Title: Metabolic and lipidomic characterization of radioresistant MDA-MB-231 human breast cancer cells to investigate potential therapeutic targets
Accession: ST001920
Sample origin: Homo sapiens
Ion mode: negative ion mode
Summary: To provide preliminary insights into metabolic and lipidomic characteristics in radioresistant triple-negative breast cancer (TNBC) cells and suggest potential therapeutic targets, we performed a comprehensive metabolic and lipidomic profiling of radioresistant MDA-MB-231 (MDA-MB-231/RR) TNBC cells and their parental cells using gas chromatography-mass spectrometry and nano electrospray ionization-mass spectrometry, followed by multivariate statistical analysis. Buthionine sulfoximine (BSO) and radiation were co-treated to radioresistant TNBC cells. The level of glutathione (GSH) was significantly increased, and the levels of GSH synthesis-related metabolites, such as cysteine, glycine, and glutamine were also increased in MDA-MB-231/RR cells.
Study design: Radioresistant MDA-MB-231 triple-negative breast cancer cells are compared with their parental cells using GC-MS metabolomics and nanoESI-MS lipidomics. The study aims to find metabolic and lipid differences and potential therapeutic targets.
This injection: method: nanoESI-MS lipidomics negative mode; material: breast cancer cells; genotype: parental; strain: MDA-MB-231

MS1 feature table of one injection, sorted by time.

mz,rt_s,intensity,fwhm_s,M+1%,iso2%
580.4,47,4.4e3,12,-,-
790.6,47,3.7e3,2,-,-
774.5,47,3.4e3,7,-,-
806.0,47,3.0e3,3,-,-
579.2,47,2.8e3,13,-,-
615.2,47,2.5e3,5,-,-
1012.6,47,2.5e3,4,70,-
616.7,47,2.3e3,2,-,-
1039.4,47,2.2e3,8,-,-
887.0,47,3.1e3,1,-,-
811.5,47,2.2e3,6,68,-
831.1,47,2.2e3,5,-,-
636.3,47,2.1e3,10,-,-
596.1,47,5.3e3,5,-,-
592.2,47,4.5e3,9,-,-
861.7,47,4.3e3,3,-,-
888.8,47,3.3e3,2,-,-
577.2,47,3.0e3,6,-,-
641.9,47,2.6e3,9,-,-
630.2,47,2.5e3,7,-,-
883.6,47,2.6e3,1,-,-
1014.3,47,2.6e3,3,-,-
1036.6,47,2.2e3,8,-,-
732.4,47,2.2e3,11,-,-
761.2,47,6.0e3,10,-,-
836.5,47,4.3e3,3,-,-
582.0,47,3.9e3,3,-,-
508.5,47,3.6e3,3,-,-
540.2,47,3.5e3,5,41,-
595.8,47,3.1e3,1,-,-
719.7,47,2.8e3,2,54,-
832.9,47,2.8e3,13,-,-
613.6,47,2.7e3,5,-,-
1066.0,47,2.3e3,5,-,-
621.1,47,2.3e3,3,-,-
591.4,47,2.2e3,1,-,-
1014.7,48,3.3e3,4,-,-
631.7,48,2.2e3,3,-,-
628.2,48,2.1e3,7,-,-
789.7,48,4.3e3,3,-,-
864.7,48,3.3e3,2,-,-
812.5,48,2.6e3,4,63,-
716.6,48,2.6e3,3,-,-
859.6,48,2.3e3,10,75,-
533.3,48,2.1e3,1,-,-
758.2,48,3.8e3,1,-,-
776.5,48,3.2e3,2,-,-
748.0,48,2.8e3,2,-,-
1085.9,48,2.2e3,3,-,-
630.6,48,2.2e3,3,-,-
834.5,48,3.6e3,4,-,-
589.4,48,3.5e3,2,-,-
831.5,48,3.0e3,14,-,-
745.6,48,2.5e3,6,-,-
586.5,48,6.1e3,1,-,-
568.4,48,4.7e3,3,-,-
577.5,48,3.1e3,4,-,-
1066.3,48,3.0e3,16,-,-
722.6,48,2.6e3,4,-,-
774.3,48,2.4e3,5,-,-
791.5,48,2.2e3,9,-,-
601.0,48,2.1e3,1,-,-
863.6,48,6.0e3,6,-,-
609.7,48,5.2e3,1,-,-
578.2,48,4.8e3,11,-,-
612.0,48,4.6e3,13,-,-
613.8,48,3.0e3,7,-,-
623.2,48,2.6e3,13,-,-
721.5,48,2.3e3,3,-,-
637.1,48,2.1e3,4,-,-
578.5,48,3.7e3,1,-,-
862.6,48,3.0e3,10,-,-
749.6,48,2.9e3,5,-,-
819.6,48,2.5e3,4,-,-
1015.4,48,2.1e3,5,-,-
784.9,48,4.3e3,5,-,-
611.4,48,3.9e3,1,-,-
576.0,48,3.8e3,6,-,-
551.1,48,3.7e3,6,-,-
775.6,48,3.3e3,6,-,-
550.9,48,2.5e3,2,-,-
1035.5,48,2.4e3,1,-,-
591.0,49,4.0e3,5,-,-
579.7,49,2.4e3,6,-,-
650.1,49,2.2e3,2,-,-
790.4,49,4.5e3,10,59,-
597.4,49,3.3e3,2,-,-
775.6,49,3.0e3,7,-,-
600.3,49,2.5e3,1,-,-
808.2,49,5.4e3,9,-,-
758.3,49,5.0e3,16,-,-
598.0,49,2.9e3,7,-,-
804.4,49,2.9e3,9,-,-
579.3,49,2.6e3,2,-,-
1012.4,49,2.6e3,5,-,-
759.6,49,5.2e3,7,-,-
1065.5,49,3.2e3,4,-,-
837.6,49,2.6e3,9,-,-
648.9,49,2.2e3,3,-,-
888.6,49,3.9e3,8,-,-
553.2,49,2.5e3,10,-,-
1041.2,49,2.3e3,12,-,-
556.9,49,5.7e3,6,-,-
844.4,49,3.0e3,4,-,-
722.5,49,2.5e3,8,-,-
1086.8,49,2.2e3,9,-,-
612.8,49,4.6e3,16,-,-
1066.5,49,2.9e3,12,-,-
838.7,49,2.4e3,2,60,-
588.2,49,4.5e3,1,-,-
889.6,49,3.8e3,6,-,-
551.6,49,2.9e3,3,-,-
632.3,49,2.8e3,4,-,-
581.5,49,2.3e3,4,-,-
1041.9,49,2.2e3,14,-,-
606.8,50,4.6e3,6,-,-
589.2,50,4.2e3,13,-,-
576.0,50,3.4e3,7,-,-
1038.2,50,2.6e3,3,-,-
777.5,50,2.1e3,2,-,-
748.6,50,5.7e3,10,42,-
784.4,50,3.9e3,10,-,-
615.6,50,3.8e3,2,-,-
844.5,50,2.8e3,5,-,-
816.4,50,2.3e3,15,-,-
814.4,50,2.1e3,8,-,-
718.6,50,4.4e3,3,-,-
581.0,50,3.6e3,11,-,-
773.6,50,2.5e3,6,-,-
811.1,50,2.3e3,4,-,-
829.7,50,2.3e3,2,-,-
911.5,50,2.2e3,3,86,-
862.8,50,2.2e3,4,-,-
508.7,50,5.4e3,2,-,-
610.1,50,5.4e3,3,-,-
618.2,50,3.6e3,5,51,-
720.6,50,2.3e3,2,-,-
857.6,50,2.2e3,6,-,-
539.2,50,5.6e3,8,-,-
886.6,50,5.2e3,5,-,-
611.3,50,4.7e3,1,-,-
550.5,50,3.1e3,4,-,-
630.8,50,2.9e3,7,-,-
808.6,50,4.3e3,2,75,-
805.5,50,4.0e3,8,-,-
759.3,50,3.7e3,4,-,-
577.0,50,2.4e3,9,-,-
792.5,50,2.4e3,9,-,-
630.0,50,2.2e3,5,-,-
588.1,50,5.4e3,15,-,-
587.8,50,4.1e3,4,-,-
888.6,50,4.1e3,5,-,-
761.8,50,3.3e3,2,68,-
783.6,50,3.2e3,3,-,-
1068.8,50,2.9e3,1,-,-
776.7,50,2.4e3,2,-,-
777.5,50,2.2e3,1,-,-
582.3,51,5.7e3,2,-,-
758.9,51,3.2e3,3,-,-
810.6,51,3.1e3,14,47,-
632.9,51,3.0e3,8,-,-
719.8,51,2.3e3,3,-,-
626.1,51,2.3e3,9,54,-
568.1,51,6.0e3,5,-,-
835.6,51,5.7e3,8,-,-
789.4,51,5.5e3,11,-,-
556.9,51,5.1e3,9,-,-
818.1,51,3.1e3,1,-,-
598.0,51,3.0e3,7,-,-
810.7,51,3.0e3,4,-,-
579.4,51,2.8e3,3,-,-
764.5,51,2.7e3,5,-,-
639.7,51,2.6e3,3,-,-
642.1,51,2.5e3,11,-,-
1014.6,51,2.5e3,4,-,-
830.4,51,2.4e3,11,-,-
635.1,51,2.2e3,7,-,-
560.3,51,5.6e3,5,-,-
578.9,51,3.1e3,6,-,-
507.2,51,2.7e3,16,-,-
1068.2,51,2.6e3,4,-,-
1064.3,51,2.6e3,7,-,-
1039.6,51,2.6e3,11,-,-
615.0,51,2.4e3,3,-,-
766.5,51,2.4e3,9,-,-
596.1,51,5.4e3,3,-,-
784.5,51,4.7e3,4,-,-
746.5,51,3.0e3,2,-,-
812.2,51,2.3e3,2,-,-
614.2,51,3.6e3,9,-,-
593.0,51,2.8e3,5,-,-
1012.9,51,2.2e3,3,-,-
621.9,51,2.2e3,2,-,-
1062.7,51,2.1e3,4,-,-
608.2,51,5.9e3,6,-,-
612.7,51,3.8e3,3,-,-
807.4,51,5.8e3,16,-,-
567.4,51,3.9e3,3,-,-
809.4,51,3.3e3,2,-,-
615.5,51,3.2e3,4,-,-
